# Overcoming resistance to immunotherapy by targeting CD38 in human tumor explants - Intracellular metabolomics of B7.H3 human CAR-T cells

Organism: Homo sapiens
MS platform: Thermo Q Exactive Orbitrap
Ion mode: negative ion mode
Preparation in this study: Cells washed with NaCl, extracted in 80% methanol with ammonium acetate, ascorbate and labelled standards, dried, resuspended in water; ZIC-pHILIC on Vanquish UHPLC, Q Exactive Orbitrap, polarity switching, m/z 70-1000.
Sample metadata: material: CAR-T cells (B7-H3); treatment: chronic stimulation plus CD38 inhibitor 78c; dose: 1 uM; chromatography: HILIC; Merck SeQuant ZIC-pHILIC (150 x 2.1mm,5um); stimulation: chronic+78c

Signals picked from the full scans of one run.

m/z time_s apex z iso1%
132.056 238 7.9e5 - -
171.067 238 4.7e5 - -
277.056 238 2.7e5 - -
175.062 238 2.4e5 - -
194.045 242 6.6e5 1 11
241.046 242 5.8e5 1 14
281.077 243 2.4e5 - -
115.040 244 5.9e5 - -
258.061 244 4.3e5 - -
114.056 244 2.1e5 - -
354.987 244 1.8e5 - -
255.050 244 1.7e5 - -
229.082 245 1.3e6 - -
167.046 245 4.8e5 - -
455.023 245 2.8e5 - -
93.046 245 2.7e5 - -
349.004 245 2.0e5 - -
487.138 245 1.6e5 - -
597.168 246 3.6e5 - -
122.048 246 2.5e5 - -
170.045 248 1.2e6 1 10
246.033 248 3.2e5 - -
267.061 248 2.0e5 - -
95.980 249 1.1e6 - -
192.033 249 1.0e6 1 9
139.051 249 7.9e5 - -
486.136 249 7.1e5 - -
247.033 249 6.8e5 1 11
198.040 249 6.0e5 1 11
533.112 249 4.1e5 1 25
413.083 249 3.0e5 - -
108.033 249 2.5e5 - -
88.988 249 1.8e5 - -
217.022 249 1.8e5 - -
94.983 249 1.7e5 - -
133.040 250 7.4e5 1 9
107.061 250 1.7e5 - -
132.056 251 6.6e5 - -
171.067 251 3.5e5 - -
157.052 251 3.2e5 - -
189.078 251 1.7e5 - -
124.053 252 2.9e5 - -
339.083 252 2.1e5 - -
154.064 252 1.8e5 - -
532.140 253 4.4e5 - -
275.040 253 3.2e5 - -
256.065 255 1.4e6 1 14
395.063 255 2.1e5 - -
443.110 256 5.8e5 1 20
195.041 256 4.5e5 - -
655.126 256 2.7e5 1 33
429.027 257 5.9e5 - -
153.990 257 5.4e5 - -
184.080 257 3.1e5 - -
155.082 257 2.8e5 - -
371.126 257 2.1e5 - -
361.006 257 1.9e5 - -
366.109 257 1.6e5 - -
285.024 258 1.4e6 1 11
367.105 258 6.7e5 1 17
437.012 258 4.6e5 - -
283.029 258 4.1e5 - -
399.056 258 3.3e5 - -
366.121 258 3.1e5 - -
409.078 258 2.2e5 - -
148.033 258 1.9e5 - -
152.054 258 1.8e5 - -
357.046 258 1.7e5 - -
141.067 259 1.5e6 - -
103.003 259 1.2e6 - -
241.035 259 6.1e5 - -
394.964 259 3.8e5 - -
155.034 259 2.7e5 - -
507.115 259 1.7e5 - -
136.059 261 6.0e5 - -
238.035 261 3.3e5 - -
208.028 263 1.2e6 1 8
134.047 263 1.1e6 1 10
193.061 263 8.6e5 1 10
215.056 263 3.4e5 - -
359.035 263 2.6e5 - -
194.093 264 2.6e5 - -
321.063 264 1.8e5 - -
224.056 264 1.7e5 - -
96.009 265 2.1e5 - -
477.099 267 3.8e5 1 26
484.120 267 1.9e5 - -
208.118 267 1.8e5 - -
215.067 268 3.0e5 - -
369.046 268 2.0e5 - -
145.052 270 1.4e6 - -
121.052 270 9.6e5 - -
171.067 270 7.9e5 - -
118.041 270 7.8e5 - -
148.051 270 6.7e5 - -
157.052 270 6.1e5 - -
130.041 270 5.7e5 - -
159.067 270 5.7e5 - -
218.103 270 5.2e5 - -
147.067 270 4.7e5 - -
175.062 270 4.2e5 - -
186.078 270 4.1e5 - -
105.045 270 3.4e5 - -
177.078 270 2.5e5 - -
146.072 270 2.4e5 - -
210.078 270 2.0e5 - -
185.082 270 1.8e5 - -
174.067 270 1.7e5 - -
208.072 270 1.7e5 - -
228.051 271 7.5e5 - -
219.050 272 2.6e5 - -
142.014 272 2.0e5 - -
211.024 273 8.9e5 1 9
86.024 273 2.8e5 - -
243.014 273 1.9e5 - -
87.008 274 1.1e6 - -
496.076 274 2.0e5 - -
228.126 275 3.5e5 - -
199.072 275 3.4e5 - -
115.999 275 1.8e5 - -
520.093 277 1.6e5 - -
309.022 278 1.2e6 - -
115.070 278 1.1e6 - -
189.003 278 1.1e6 - -
225.040 278 6.0e5 - -
183.029 278 4.5e5 - -
139.003 278 3.8e5 - -
433.062 278 3.8e5 - -
390.018 278 2.5e5 - -
404.046 278 2.4e5 - -
583.074 278 2.1e5 - -
525.098 278 1.7e5 - -
169.014 279 1.3e6 - -
145.014 279 8.8e5 - -
391.014 279 8.3e5 - -
443.063 279 8.2e5 - -
575.088 279 7.4e5 1 27
315.035 279 5.2e5 - -
303.035 279 4.6e5 - -
112.051 279 4.5e5 - -
319.030 279 4.2e5 - -
187.025 279 3.5e5 - -
157.014 279 3.1e5 - -
213.040 279 2.1e5 - -
148.051 280 1.2e6 - -
131.036 280 1.1e6 - -
269.029 280 1.1e6 - -
163.062 280 1.1e6 - -
122.036 280 1.0e6 - -
136.051 280 1.0e6 - -
175.062 280 6.6e5 - -
133.052 280 6.5e5 - -
108.020 280 5.8e5 - -
161.046 280 4.4e5 - -
189.078 280 4.4e5 - -
162.067 280 4.3e5 - -
166.062 280 4.2e5 - -
150.067 280 4.0e5 - -
107.025 280 3.8e5 - -
468.991 280 3.8e5 1 25
153.030 280 3.7e5 - -
186.078 280 3.6e5 - -
160.051 280 3.5e5 - -
187.062 280 3.4e5 - -
216.088 280 3.3e5 - -
185.009 280 3.2e5 - -
160.062 280 3.2e5 - -
152.046 280 3.2e5 - -
92.025 280 3.2e5 - -
201.078 280 2.9e5 - -
164.046 280 2.8e5 - -
180.077 280 2.4e5 - -
191.057 280 2.3e5 - -
127.051 280 2.2e5 - -
108.056 280 2.0e5 - -
188.057 280 1.8e5 - -
174.016 281 2.8e5 - -
313.037 281 2.3e5 - -
112.971 281 2.1e5 - -
442.066 281 1.6e5 - -
175.032 281 1.6e5 - -
117.019 282 1.3e6 - -
85.029 282 1.3e6 - -
244.054 282 6.5e5 - -
135.029 282 5.0e5 - -
125.024 282 4.7e5 - -
289.045 282 4.1e5 - -
529.094 282 3.7e5 - -
166.051 282 3.5e5 - -
303.052 282 2.3e5 - -
498.109 282 2.2e5 - -
310.025 282 1.9e5 - -
321.046 282 1.8e5 - -
155.002 282 1.8e5 - -
245.010 282 1.7e5 - -
444.067 282 1.6e5 - -
121.052 284 1.3e6 - -
210.040 284 9.3e5 1 11
171.067 284 9.0e5 - -
118.041 284 6.8e5 - -
